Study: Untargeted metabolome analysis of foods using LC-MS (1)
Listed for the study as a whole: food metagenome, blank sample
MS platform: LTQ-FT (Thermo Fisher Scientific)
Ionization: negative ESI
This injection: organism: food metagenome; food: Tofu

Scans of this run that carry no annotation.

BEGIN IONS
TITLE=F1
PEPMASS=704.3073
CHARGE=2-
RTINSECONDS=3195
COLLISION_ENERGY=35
632.4782 36
653.3836 163
662.3712 182
674.2390 81
683.2810 999
END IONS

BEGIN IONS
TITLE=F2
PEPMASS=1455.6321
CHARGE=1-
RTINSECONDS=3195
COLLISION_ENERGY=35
651.5977 165
793.6149 222
956.4243 169
997.7806 923
1071.8776 163
1114.4106 442
1140.5460 154
1224.6689 271
1232.8488 229
1249.3723 61
1305.9264 999
1309.5577 416
1311.0405 157
1320.5247 314
1371.5540 442
1393.4912 605
1395.5332 104
1413.8862 253
1414.6912 314
1417.3663 217
1437.8989 665
END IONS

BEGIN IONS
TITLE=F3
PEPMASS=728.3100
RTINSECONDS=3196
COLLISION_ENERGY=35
295.2837 60
309.3177 133
316.0768 75
340.2195 68
381.0797 40
405.3857 127
414.2102 52
474.5266 35
478.4426 47
503.2932 41
515.4283 39
517.2831 41
521.5793 47
524.6965 41
529.5971 125
548.5213 108
579.2301 117
581.1897 69
582.9446 191
592.1752 37
606.4247 56
609.3395 124
617.1017 88
624.0165 36
666.8906 188
681.4672 71
682.1732 136
683.7457 450
689.8756 83
691.9626 357
695.4665 190
701.1469 35
704.6718 999
705.4520 108
709.6497 191
710.6928 60
END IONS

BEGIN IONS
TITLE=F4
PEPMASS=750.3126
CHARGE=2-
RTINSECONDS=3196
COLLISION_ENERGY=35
341.5380 119
377.2286 82
392.5862 231
421.3363 959
427.3225 494
449.2776 97
473.6302 231
483.1229 119
509.3123 110
589.1511 108
612.2840 237
613.9956 117
655.3967 492
661.9874 221
663.4121 113
689.8387 175
691.8050 259
695.4567 527
697.2169 168
705.0998 335
708.5600 231
715.4324 360
728.9737 306
733.2648 999
1019.2276 119
1154.4456 101
1467.3969 340
END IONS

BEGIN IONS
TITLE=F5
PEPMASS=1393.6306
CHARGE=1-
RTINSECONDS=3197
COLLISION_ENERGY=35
719.4824 42
749.5272 48
817.3843 60
835.4866 101
863.4537 45
877.5060 167
881.5504 47
923.3186 35
967.4337 62
991.3572 92
1007.3726 37
1009.5596 149
1025.4772 131
1033.4220 76
1043.5067 104
1051.5377 88
1085.4873 41
1169.5236 150
1171.6216 36
1187.5436 599
1205.0381 77
1205.6866 562
1223.6641 31
1229.4631 214
1231.3606 87
1231.9612 43
1247.5863 812
1289.5767 460
1291.3870 34
1315.6792 34
1333.5186 666
1351.5588 999
1375.4093 275
END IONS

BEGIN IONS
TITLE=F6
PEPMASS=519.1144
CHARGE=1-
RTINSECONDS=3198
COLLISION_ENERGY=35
269.0985 77
473.2078 999
END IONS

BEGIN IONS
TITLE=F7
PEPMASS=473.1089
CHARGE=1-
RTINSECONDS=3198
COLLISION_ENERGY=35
268.0392 999
269.0682 419
311.0973 80
341.1494 41
END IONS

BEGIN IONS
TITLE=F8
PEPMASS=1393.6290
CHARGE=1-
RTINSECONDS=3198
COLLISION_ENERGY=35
673.4331 37
781.5977 52
817.4863 90
835.5125 59
877.3743 205
881.4260 57
923.5201 42
967.5311 69
991.4531 126
1007.6851 39
1009.4453 60
1025.5845 131
1033.4824 55
1043.5427 118
1051.4030 81
1067.5630 72
1085.5444 39
1169.5968 145
1187.4962 548
1189.5516 43
1205.4917 813
1229.5784 185
1231.6022 117
1247.4698 834
1289.4929 380
1315.7524 47
1333.4829 564
1351.6514 999
1375.4917 259
END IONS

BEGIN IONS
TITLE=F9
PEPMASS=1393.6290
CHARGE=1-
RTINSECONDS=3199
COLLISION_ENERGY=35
749.5087 60
817.3936 105
835.5509 144
877.4885 340
967.5438 102
968.4718 57
991.2567 112
992.5212 75
1009.4572 107
1010.2766 80
1025.5699 145
1033.5380 137
1043.5046 83
1044.5837 89
1051.6149 86
1169.3606 192
1170.5146 83
1187.5552 651
1188.6028 219
1205.5554 765
1206.5260 356
1223.5947 58
1229.4458 290
1230.5494 133
1232.4923 103
1247.5388 999
1248.5791 380
1289.4336 348
1290.4585 330
1316.7133 52
1333.5492 512
1334.5789 296
1351.5271 878
1352.6769 658
1375.3945 360
1376.3777 155
END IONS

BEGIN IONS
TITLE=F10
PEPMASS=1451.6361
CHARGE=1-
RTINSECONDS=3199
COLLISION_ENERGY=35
735.4500 45
797.5480 56
833.4166 73
851.5455 71
879.5007 44
893.5131 285
935.3615 262
939.5647 120
977.4167 55
981.4580 50
983.3475 161
1025.4484 74
1041.5052 53
1049.5161 49
1059.5391 47
1067.6213 46
1083.3042 80
1091.3907 143
1101.5551 69
1109.4685 119
1125.3441 42
1167.4956 55
1185.6244 217
1203.5181 390
1221.5374 226
1227.5151 79
1245.4836 400
1263.4027 576
1271.4082 75
1287.5312 224
1289.5508 183
1305.5842 579
1347.4791 156
1391.4846 489
1409.5006 999
1433.4315 306
END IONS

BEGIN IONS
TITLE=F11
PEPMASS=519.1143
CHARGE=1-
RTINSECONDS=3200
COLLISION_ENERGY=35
269.1920 81
473.1553 999
END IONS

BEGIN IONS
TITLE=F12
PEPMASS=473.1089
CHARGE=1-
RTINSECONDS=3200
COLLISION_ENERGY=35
268.0292 999
269.0878 552
311.1480 107
341.1908 37
END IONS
